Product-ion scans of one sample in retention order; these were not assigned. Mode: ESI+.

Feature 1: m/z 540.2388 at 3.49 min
(148.0023 14); (167.1176 5); (170.0464 8); (170.0655 7); (171.1035 8); (184.0722 6); (191.1056 5); (210.1268 5); (215.1301 5); (227.1429 5); (279.0149 5); (361.1507 5); (412.2758 9); (413.2824 5); (442.1695 8); (442.2687 100); (443.2751 32); (444.2801 7); (537.2110 6); (537.2850 6); (537.3126 8); (538.3143 9)

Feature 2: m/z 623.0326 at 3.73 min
(287.9430 7); (289.9398 9); (290.9299 5); (331.9520 11); (333.9510 5); (351.9592 9); (353.9572 6); (373.9628 6); (393.9717 27); (395.9616 5); (413.9806 18); (415.9749 14); (455.9867 25); (457.9819 6); (475.9948 27); (477.9897 43); (478.9890 7); (540.0047 100); (541.0060 14); (558.0175 34); (559.0182 6); (623.0328 90)

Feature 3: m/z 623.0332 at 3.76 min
(269.9371 6); (289.9459 6); (291.9374 4); (329.9595 5); (331.9537 10); (333.9435 5); (351.9573 9); (353.9538 6); (393.9703 25); (413.9772 14); (415.9721 19); (455.9870 22); (457.9764 7); (475.9928 31); (477.9906 38); (478.9844 7); (539.8944 5); (540.0060 97); (541.0125 11); (558.0167 40); (559.0199 5); (623.0335 100)

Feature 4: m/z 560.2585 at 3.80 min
(136.1177 3); (156.0383 3); (159.1191 6); (187.1199 4); (199.1480 6); (200.1503 4); (208.0598 8); (211.1467 4); (215.1633 3); (227.1460 3); (276.1181 4); (295.2463 5); (310.1150 3); (319.2347 3); (337.2503 11); (462.2469 3); (506.1972 4); (522.2260 4); (524.2450 11); (554.2171 4); (558.2499 6); (560.2614 100)

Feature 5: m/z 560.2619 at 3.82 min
(126.0241 8); (148.0032 6); (157.1083 4); (161.1285 9); (183.1074 4); (186.1373 6); (199.1586 6); (208.0652 7); (209.1352 5); (213.1673 11); (244.0095 8); (251.1877 4); (319.2388 7); (337.2533 19); (462.2635 8); (463.2647 6); (523.2360 5); (524.2214 6); (534.2127 4); (540.2299 6); (558.2492 100); (560.2649 99)

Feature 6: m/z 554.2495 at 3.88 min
(126.0261 11); (148.0050 100); (335.2322 15); (393.2338 16); (409.2398 16); (411.1938 10); (411.2578 21); (429.2097 11); (429.2589 13); (430.2315 14); (500.2298 10); (518.1952 17); (518.2527 31); (519.2643 18); (535.1965 12); (536.1300 10); (536.1783 13); (536.2491 38); (537.2322 13); (538.2390 12); (552.2279 15); (554.2552 37)

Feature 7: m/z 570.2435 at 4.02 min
(178.0124 6); (215.1830 3); (229.1241 3); (260.0074 4); (395.2523 5); (436.6951 5); (460.2506 4); (473.3258 11); (474.3039 6); (478.2519 6); (489.9739 3); (491.3367 100); (492.2363 3); (492.3410 23); (493.3019 4); (493.3358 3); (514.2622 3); (533.1454 3); (550.1984 4); (552.2173 9); (553.2402 3); (570.2413 22)

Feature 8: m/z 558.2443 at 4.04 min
(121.1060 4); (145.1097 5); (147.1178 6); (148.0080 9); (161.1263 6); (169.0985 6); (177.1284 11); (199.1492 5); (213.1689 5); (251.1854 5); (279.2141 5); (302.1243 4); (337.2422 6); (437.1740 4); (462.2769 4); (500.2130 5); (522.2364 6); (524.2104 5); (553.2424 7); (555.2383 5); (556.2454 9); (558.2485 100)

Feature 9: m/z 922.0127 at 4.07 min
(175.1176 5); (328.1503 5); (346.1788 6); (405.1006 9); (524.2220 5); (526.2326 6); (542.2355 12); (549.2679 5); (558.2380 16); (559.2087 5); (559.2587 17); (560.2596 10); (572.2126 6); (803.3876 5); (922.0137 100)

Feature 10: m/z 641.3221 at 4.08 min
(120.0449 3); (149.0558 3); (172.1099 3); (218.1283 3); (267.1761 2); (293.1866 3); (486.2331 2); (498.3029 5); (499.2935 5); (516.2116 2); (516.2485 3); (516.3069 16); (517.3105 6); (542.2435 3); (550.1923 3); (554.2403 7); (570.2277 3); (602.0135 3); (623.2100 2); (623.3231 6); (624.3250 6); (641.3292 100)

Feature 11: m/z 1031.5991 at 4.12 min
(126.0255 10); (208.0658 12); (319.2463 7); (337.2526 15); (450.2689 8); (462.2672 76); (463.2389 11); (463.2743 22); (464.2747 10); (478.2572 7); (480.2743 52); (481.2751 16); (498.1960 7); (498.2886 100); (499.2886 31); (500.2862 8); (516.2578 7); (516.2977 14); (517.3048 7); (538.2808 6); (560.2528 8); (641.3104 7)

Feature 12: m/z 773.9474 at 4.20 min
(319.2428 3); (337.2517 17); (338.2542 4); (462.2659 100); (463.2696 30); (464.2690 9); (480.2768 46); (481.2800 15); (482.2778 4); (498.2881 27); (499.2903 8); (516.2958 10)

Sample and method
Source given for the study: animalia
Instrument: maXis
Preparation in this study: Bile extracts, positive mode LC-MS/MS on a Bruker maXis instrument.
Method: positive mode LC-MS/MS, maXis
Material: bile
Data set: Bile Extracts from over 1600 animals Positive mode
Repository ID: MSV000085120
